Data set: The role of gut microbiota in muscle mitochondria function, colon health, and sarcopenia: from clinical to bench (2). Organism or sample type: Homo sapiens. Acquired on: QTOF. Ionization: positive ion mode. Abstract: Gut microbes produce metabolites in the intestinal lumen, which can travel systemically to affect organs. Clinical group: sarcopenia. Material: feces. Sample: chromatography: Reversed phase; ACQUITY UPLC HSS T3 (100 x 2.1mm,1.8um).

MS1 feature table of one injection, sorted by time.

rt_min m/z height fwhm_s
2.20 185.081 5.4e2 3
2.20 299.170 4.7e2 5
2.20 331.196 3.4e2 3
2.21 103.040 1.2e3 3
2.21 241.047 5.0e2 3
2.21 199.095 4.1e2 7
2.21 98.962 4.0e2 14
2.21 220.116 3.8e2 6
2.22 178.134 1.5e3 3
2.22 83.060 1.2e3 3
2.22 218.126 5.3e2 3
2.22 68.050 6.9e2 4
2.22 403.099 4.4e2 5
2.23 265.155 6.0e2 4
2.23 228.134 4.0e2 3
2.24 201.075 1.2e3 3
2.24 171.040 1.1e3 3
2.24 273.218 7.8e2 2
2.24 116.071 7.4e2 19
2.24 239.175 5.8e2 3
2.24 288.192 5.1e2 2
2.24 194.039 4.1e2 5
2.24 302.208 3.3e2 3
2.25 204.077 5.9e2 4
2.25 474.122 5.1e2 3
2.25 299.122 4.7e2 2
2.25 302.138 4.6e2 2
2.25 134.060 3.6e2 2
2.25 96.962 3.0e2 6
2.25 319.129 3.0e2 2
2.26 501.156 8.4e2 3
2.26 185.128 6.9e2 3
2.26 282.120 5.9e2 2
2.26 207.112 4.8e2 2
2.26 357.115 4.2e2 2
2.26 309.199 2.7e2 2
2.27 190.050 9.5e2 3
2.27 206.044 5.8e2 3
2.27 417.305 4.2e2 2
2.27 304.165 4.0e2 3
2.27 333.181 3.7e2 5
2.27 185.164 3.2e2 3
2.27 246.007 9.7e2 3
2.27 408.223 7.3e2 3
2.27 320.993 5.8e2 2
2.27 114.502 5.6e2 3
2.27 144.044 5.2e2 3
2.27 100.505 2.9e2 2
2.28 415.290 6.6e2 2
2.28 283.166 5.8e2 4
2.28 285.112 5.4e2 2
2.28 373.281 4.9e2 2
2.28 103.123 2.6e2 2
2.29 69.070 6.4e2 4
2.29 169.133 5.2e2 2
2.29 280.118 3.6e2 7
2.29 100.944 2.6e2 7
2.30 259.201 1.6e3 4
2.30 259.176 8.7e2 4
2.30 283.078 4.4e2 3
2.30 336.191 4.2e2 3
2.31 253.127 8.8e2 4
2.31 314.207 6.0e2 5
2.31 311.160 5.7e2 4
2.31 308.158 4.7e2 4
2.31 301.175 3.9e2 4
2.31 270.155 3.5e2 3
2.31 153.979 3.3e2 6
2.31 151.039 3.2e2 3
2.31 223.095 3.0e2 5
2.32 192.067 1.1e3 4
2.32 359.131 7.1e2 3
2.32 183.065 7.0e2 3
2.32 105.070 5.8e2 4
2.32 295.079 5.4e2 5
2.32 85.029 5.2e2 5
2.32 86.061 4.4e2 4
2.32 286.176 4.3e2 2
2.32 196.059 4.3e2 2
2.32 207.065 3.9e2 3
2.32 216.102 3.9e2 4
2.32 310.185 3.6e2 2
2.32 211.096 1.7e3 3
2.32 137.060 1.4e3 3
2.32 295.034 1.2e3 3
2.32 155.070 9.4e2 3
2.32 81.034 9.4e2 4
2.32 264.143 8.9e2 2
2.32 309.999 8.7e2 3
2.32 285.073 7.9e2 2
2.32 83.050 7.0e2 4
2.32 138.524 6.5e2 2
2.32 290.123 5.6e2 4
2.32 214.051 5.1e2 2
2.32 311.006 4.6e2 2
2.32 253.070 4.6e2 10
2.32 87.044 3.6e2 5
2.32 327.105 3.4e2 4
2.32 251.137 3.2e2 5
2.33 327.047 1.3e3 3
2.33 165.054 7.1e2 4
2.33 289.092 6.6e2 3
2.33 257.149 5.7e2 3
2.33 230.159 3.5e2 4
2.34 150.079 9.7e2 3
2.34 203.139 7.3e2 4
2.34 378.118 6.6e2 3
2.34 109.076 5.7e2 5
2.34 199.095 4.3e2 11
2.34 195.064 3.2e2 3
2.34 126.022 2.7e2 4
2.34 371.131 2.6e2 2
2.35 218.139 1.7e3 3
2.35 285.217 1.1e3 3
2.35 174.059 9.9e2 3
2.35 223.058 5.7e2 3
2.35 250.118 5.1e2 5
2.35 255.085 4.9e2 11
2.35 126.103 4.8e2 3
2.35 172.134 4.6e2 2
2.35 132.102 3.8e2 3
2.35 151.091 3.6e2 2
2.35 239.090 3.4e2 11
2.36 191.089 1.5e3 3
2.36 295.127 4.6e2 2
2.36 181.086 4.0e2 6
2.36 415.122 3.3e2 6
2.36 336.155 2.9e2 3
2.37 252.181 1.6e3 3
2.37 172.097 1.2e3 3
2.37 617.167 9.5e2 24
2.37 341.120 5.4e2 8
2.37 528.181 4.8e2 18
2.37 269.150 4.6e2 6
2.37 123.044 4.2e2 5
2.37 612.212 3.9e2 3
2.37 97.029 3.7e2 5
2.37 337.139 3.6e2 2
2.37 283.079 1.2e3 3
2.37 204.077 1.1e3 4
2.37 146.060 8.7e2 3
2.37 227.138 8.6e2 3
2.37 296.123 4.0e2 3
2.38 133.086 1.4e3 2
2.38 139.039 9.1e2 4
2.38 310.129 4.9e2 3
2.38 144.081 3.6e2 2
2.38 132.081 3.6e2 2
2.38 111.984 3.0e2 12
2.39 293.160 1.5e3 4
2.39 455.115 1.1e3 8
2.39 89.060 9.8e2 3
2.39 159.092 4.2e2 3
2.39 94.041 3.4e2 30
2.40 253.153 5.4e2 3
2.40 450.160 5.0e2 27
2.40 343.197 3.1e2 4
2.40 501.099 3.0e2 5
2.41 303.111 1.4e3 2
2.41 485.126 1.3e3 7
2.41 177.050 1.1e3 3
2.41 212.059 8.4e2 3
2.41 388.111 7.5e2 3
2.41 409.109 7.4e2 4
2.41 228.008 6.9e2 3
2.41 318.076 5.3e2 2
2.41 184.018 4.8e2 2
2.41 73.066 4.5e2 2
2.41 229.075 4.2e2 2
2.41 332.218 3.3e2 2
2.41 159.993 2.6e2 6
2.42 246.018 1.1e3 3
2.42 215.077 5.8e2 2
2.42 56.966 5.7e2 7
2.42 471.089 2.7e2 7
2.42 152.071 8.7e2 3
2.42 119.073 6.3e2 3
2.42 233.149 3.8e2 2
2.42 267.085 3.3e2 3
2.43 299.110 1.7e3 3
2.43 339.105 1.0e3 4
2.43 473.106 1.0e3 9
2.43 296.200 8.2e2 3
2.43 118.066 7.1e2 4
2.43 230.102 6.7e2 2
2.43 153.054 4.9e2 3
2.43 211.058 3.7e2 2
2.43 619.180 3.3e2 8
2.43 297.095 3.2e2 3
2.43 223.143 2.7e2 3
2.44 252.160 5.7e2 3
2.44 293.185 5.3e2 3
2.44 167.070 5.0e2 3
2.44 247.108 5.0e2 4
2.44 185.081 4.9e2 2
2.44 207.065 4.8e2 4
2.44 137.060 4.7e2 5
2.44 251.090 4.5e2 16
2.44 287.269 4.5e2 2
2.44 91.055 4.5e2 9
